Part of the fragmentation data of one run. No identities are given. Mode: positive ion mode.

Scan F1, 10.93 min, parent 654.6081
369.3526:100 / 367.3346:80 / 161.1313:9 / 285.2668:8 / 147.1123:7 / 637.3069:7 / 149.1267:5 / 135.1168:5 / 175.1488:3 / 297.2546:3 /
637.4042:3 / 203.1797:3 / 163.1470:3 / 355.3383:2

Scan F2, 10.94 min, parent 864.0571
564.5417:100 / 563.5396:49 / 566.5603:30 / 590.5573:21 / 846.7984:17 / 565.5579:15 / 604.5386:15 / 562.5284:11 / 589.5573:10 / 603.5331:8 /
561.5252:7 / 578.5211:6 / 577.5257:3

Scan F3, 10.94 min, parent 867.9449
580.5353:100 / 579.5318:76 / 582.1141:7 / 865.0300:5 / 578.6774:4 / 253.2530:4 / 582.3015:3 / 581.5403:3 / 581.9083:3 / 582.4816:3 /
581.7635:2 / 254.2568:2

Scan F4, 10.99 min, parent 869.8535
581.5394:100 / 582.5431:81 / 580.5365:48 / 579.5338:10

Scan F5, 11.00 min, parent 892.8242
892.8277:100 / 593.5492:20 / 591.5326:16 / 619.5629:14 / 605.5500:11 / 577.5187:9 / 579.5323:3 / 857.7075:3 / 565.5192:3 / 607.5684:3 /
621.5775:2 / 563.5051:2 / 827.6572:2 / 635.5972:2

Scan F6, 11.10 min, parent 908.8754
607.5601:100 / 606.5552:52 / 579.5319:47 / 635.5880:46 / 608.5689:36 / 609.5734:35 / 605.5510:23 / 634.5887:20 / 578.5248:13 / 580.5408:11 /
633.5774:10 / 581.5404:9 / 577.5215:6 / 551.5037:4

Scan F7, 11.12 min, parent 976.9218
976.9206:100 / 88.1139:12 / 973.7172:2 / 941.9945:1

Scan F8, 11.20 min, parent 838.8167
565.5502:100 / 838.8187:40 / 537.5208:22 / 821.7941:16 / 551.5026:10 / 593.5870:5 / 579.5541:3 / 797.5891:3 / 791.5757:3 / 761.5004:2 /
579.5174:2 / 523.4768:2

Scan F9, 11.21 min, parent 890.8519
890.8475:100 / 591.5681:94 / 593.5831:28 / 589.5533:24 / 873.8214:18 / 617.5878:18 / 563.5373:15 / 603.5350:10 / 575.5042:3 / 605.5610:3 /
605.5312:3 / 619.6024:2

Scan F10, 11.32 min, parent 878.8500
878.8453:100 / 579.5667:85 / 577.5531:45 / 605.5508:29 / 577.5025:14 / 605.5969:11 / 591.5855:11 / 591.5609:9 / 861.8034:9 / 593.5692:8 /
551.5436:7 / 619.6033:7 / 861.8432:6 / 604.5301:3

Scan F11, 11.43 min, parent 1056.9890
1056.9897:100 / 88.1126:8 / 1017.8912:8 / 1039.9312:4 / 1022.0605:4 / 1017.9308:3 / 1040.1211:2 / 430.3791:2 / 998.8383:1 / 592.5304:1 /
1017.8417:1 / 369.3664:1 / 1053.5450:1 / 403.2371:1

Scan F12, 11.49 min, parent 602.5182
88.1129:100 / 602.5257:81 / 149.0212:8 / 102.1271:4

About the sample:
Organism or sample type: Rattus norvegicus
Sample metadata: feeding state: Fed; material: plasma; method: reversed phase LC-QTOF; treatment: caloric restriction 40%; genotype: low capacity runner; time: 52 weeks of diet
Dataset: Metabolomics Workbench ST000758 - GNPS - Effects of caloric restriction in HCR/LCR rats
